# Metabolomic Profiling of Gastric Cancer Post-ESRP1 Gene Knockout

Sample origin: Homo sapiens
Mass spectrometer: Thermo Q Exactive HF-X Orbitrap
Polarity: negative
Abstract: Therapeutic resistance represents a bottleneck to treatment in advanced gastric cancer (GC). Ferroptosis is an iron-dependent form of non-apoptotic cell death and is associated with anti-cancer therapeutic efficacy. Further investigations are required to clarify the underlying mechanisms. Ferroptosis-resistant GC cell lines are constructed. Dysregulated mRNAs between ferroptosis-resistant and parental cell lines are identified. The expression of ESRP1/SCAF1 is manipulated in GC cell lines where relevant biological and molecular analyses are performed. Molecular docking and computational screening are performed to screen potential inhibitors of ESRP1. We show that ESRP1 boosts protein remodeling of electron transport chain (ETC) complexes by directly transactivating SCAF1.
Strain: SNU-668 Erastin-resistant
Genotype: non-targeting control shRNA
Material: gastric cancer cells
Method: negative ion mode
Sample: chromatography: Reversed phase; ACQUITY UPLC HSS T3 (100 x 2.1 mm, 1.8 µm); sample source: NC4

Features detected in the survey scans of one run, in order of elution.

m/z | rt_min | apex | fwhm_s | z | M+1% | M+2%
585.3510 | 6.59 | 3.9e5 | 3 | - | - | -
852.5747 | 6.59 | 3.1e5 | 4 | - | - | -
431.7046 | 6.59 | 3.0e5 | 9 | - | - | -
280.8265 | 6.59 | 2.9e5 | 6 | - | - | -
211.9460 | 6.59 | 9.7e5 | 12 | - | - | -
558.3324 | 6.59 | 9.5e5 | 4 | 1 | 32 | -
136.8765 | 6.59 | 9.3e5 | 14 | - | - | -
559.6012 | 6.59 | 3.4e5 | 12 | - | - | -
242.7901 | 6.59 | 3.2e5 | 10 | - | - | -
362.7014 | 6.59 | 3.2e5 | 8 | - | - | -
304.7429 | 6.59 | 2.9e5 | 5 | - | - | -
508.3398 | 6.60 | 6.2e5 | 4 | - | - | -
146.9581 | 6.60 | 5.6e5 | 13 | - | - | -
592.5378 | 6.60 | 3.9e5 | 6 | - | - | -
456.7264 | 6.60 | 3.9e5 | 5 | - | - | -
143.8642 | 6.60 | 3.8e5 | 17 | - | - | -
489.6632 | 6.60 | 3.4e5 | 8 | - | - | -
185.8650 | 6.60 | 3.3e5 | 5 | - | - | -
211.8303 | 6.60 | 3.2e5 | 21 | - | - | -
170.8539 | 6.60 | 3.1e5 | 12 | - | - | -
161.8490 | 6.60 | 2.9e5 | 28 | - | - | -
125.0000 | 6.60 | 2.8e5 | 2 | - | - | -
135.9199 | 6.61 | 3.2e6 | 10 | - | - | -
208.8447 | 6.61 | 1.4e6 | 21 | - | - | -
340.7358 | 6.61 | 5.4e5 | 15 | - | - | -
386.7146 | 6.61 | 4.2e5 | 14 | - | - | -
444.6730 | 6.61 | 3.9e5 | 11 | - | - | -
528.6611 | 6.61 | 3.3e5 | 10 | - | - | -
398.6944 | 6.61 | 2.9e5 | 8 | - | - | -
518.6050 | 6.62 | 4.5e5 | 4 | - | - | -
195.7999 | 6.62 | 4.5e5 | 14 | - | - | -
425.7134 | 6.62 | 4.4e5 | 11 | - | - | -
269.8091 | 6.62 | 3.7e5 | 10 | - | - | -
315.7877 | 6.62 | 3.5e5 | 11 | - | - | -
247.8898 | 6.62 | 3.5e5 | 7 | - | - | -
257.8186 | 6.62 | 3.4e5 | 9 | - | - | -
180.8989 | 6.62 | 2.9e5 | 16 | - | - | -
479.2233 | 6.63 | 4.2e5 | 2 | - | - | -
115.9245 | 6.63 | 3.9e5 | 5 | - | - | -
478.6176 | 6.63 | 3.3e5 | 6 | - | - | -
